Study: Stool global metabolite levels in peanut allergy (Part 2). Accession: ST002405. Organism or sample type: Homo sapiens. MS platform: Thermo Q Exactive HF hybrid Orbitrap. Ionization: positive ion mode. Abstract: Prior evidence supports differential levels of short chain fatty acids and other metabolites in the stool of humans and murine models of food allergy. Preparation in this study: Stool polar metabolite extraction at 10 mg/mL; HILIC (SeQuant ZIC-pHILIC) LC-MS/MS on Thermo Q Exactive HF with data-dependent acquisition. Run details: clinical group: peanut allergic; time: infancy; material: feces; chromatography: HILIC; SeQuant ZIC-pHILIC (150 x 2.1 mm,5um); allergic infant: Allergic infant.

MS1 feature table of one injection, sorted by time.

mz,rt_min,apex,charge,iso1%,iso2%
325.1624,10.14,2.0e5,-,-,-
214.0903,10.14,1.8e5,-,-,-
144.9826,10.14,1.5e5,-,-,-
168.0659,10.14,1.4e5,-,-,-
112.0762,10.14,1.2e5,-,-,-
149.0268,10.14,1.1e5,-,-,-
104.0521,10.16,5.1e5,-,-,-
246.1073,10.16,4.5e5,1,18,-
70.0660,10.16,4.1e5,-,-,-
171.1130,10.16,3.1e5,-,-,-
141.0378,10.16,2.5e5,-,-,-
325.1590,10.16,2.4e5,-,-,-
432.2057,10.16,2.3e5,-,-,-
169.0975,10.16,2.0e5,-,-,-
432.2104,10.16,2.0e5,-,-,-
100.0763,10.16,1.7e5,-,-,-
163.1332,10.16,1.5e5,-,-,-
246.1096,10.19,5.8e5,1,14,-
248.1118,10.19,3.7e5,1,12,-
135.1021,10.19,2.3e5,-,-,-
236.1828,10.19,2.2e5,-,-,-
182.0818,10.19,1.8e5,-,-,-
97.9919,10.19,1.6e5,-,-,-
160.1087,10.19,1.6e5,-,-,-
90.0556,10.19,1.5e5,-,-,-
143.0818,10.19,1.4e5,-,-,-
102.0921,10.19,1.1e5,-,-,-
248.1140,10.21,3.2e5,1,13,-
134.1180,10.21,1.3e5,-,-,-
84.0815,10.23,5.5e5,-,-,-
197.0906,10.23,2.6e5,-,-,-
145.0979,10.23,1.7e5,-,-,-
112.0396,10.23,1.1e5,-,-,-
148.1291,10.25,2.1e5,-,-,-
216.0859,10.25,2.0e5,-,-,-
231.0966,10.25,1.8e5,-,-,-
307.1485,10.25,1.8e5,-,-,-
318.1279,10.25,1.4e5,-,-,-
307.1517,10.25,1.2e5,-,-,-
152.1286,10.25,1.1e5,-,-,-
181.0617,10.25,1.1e5,-,-,-
104.0903,10.27,5.2e5,-,-,-
187.0713,10.27,3.1e5,-,-,-
231.0989,10.27,2.8e5,-,-,-
256.0800,10.27,1.9e5,-,-,-
169.0978,10.27,1.9e5,-,-,-
181.0606,10.27,1.8e5,-,-,-
143.0823,10.27,1.3e5,-,-,-
90.0920,10.27,1.3e5,-,-,-
112.0400,10.27,1.1e5,-,-,-
114.0919,10.29,7.1e5,-,-,-
116.0940,10.29,1.9e5,-,-,-
166.0867,10.29,1.6e5,-,-,-
150.0764,10.29,1.6e5,-,-,-
300.1306,10.29,1.4e5,-,-,-
178.0713,10.29,1.3e5,-,-,-
318.1313,10.29,1.3e5,-,-,-
105.0680,10.29,1.2e5,-,-,-
187.0721,10.32,3.2e5,-,-,-
116.0486,10.32,2.7e5,-,-,-
256.0829,10.32,1.7e5,1,25,-
100.0764,10.32,1.7e5,-,-,-
132.0660,10.32,1.5e5,-,-,-
226.0698,10.32,1.4e5,-,-,-
130.0506,10.32,1.4e5,-,-,-
164.0921,10.32,1.3e5,-,-,-
122.0851,10.32,1.3e5,-,-,-
386.1679,10.32,1.3e5,-,-,-
150.0587,10.32,1.2e5,-,-,-
157.0613,10.32,1.1e5,-,-,-
104.0521,10.34,3.5e5,-,-,-
148.0610,10.34,1.9e5,-,-,-
97.9920,10.34,1.5e5,-,-,-
300.1277,10.34,1.2e5,-,-,-
247.1299,10.36,5.1e5,1,8,-
247.1279,10.36,4.6e5,1,9,-
171.1135,10.36,2.8e5,-,-,-
144.9827,10.36,2.4e5,-,-,-
216.0878,10.36,2.3e5,-,-,-
386.1639,10.36,1.5e5,1,10,-
104.0899,10.36,1.1e5,-,-,-
277.0910,10.36,1.0e5,-,-,-
90.0402,10.38,4.7e5,-,-,-
90.0706,10.38,2.3e5,-,-,-
166.0871,10.38,1.4e5,-,-,-
363.0917,10.38,1.3e5,1,22,-
375.1858,10.38,1.3e5,-,-,-
117.0663,10.38,1.1e5,-,-,-
90.0711,10.41,2.8e5,-,-,-
146.9807,10.41,1.3e5,-,-,-
189.1242,10.43,1.8e5,-,-,-
132.0662,10.43,1.5e5,-,-,-
90.0399,10.45,5.0e5,-,-,-
114.0921,10.45,4.3e5,-,-,-
130.0869,10.45,2.7e5,-,-,-
332.0937,10.45,2.5e5,1,14,-
135.1022,10.45,1.9e5,-,-,-
292.1043,10.45,1.6e5,-,-,-
375.1895,10.45,1.1e5,-,-,-
225.1154,10.48,3.1e5,1,18,-
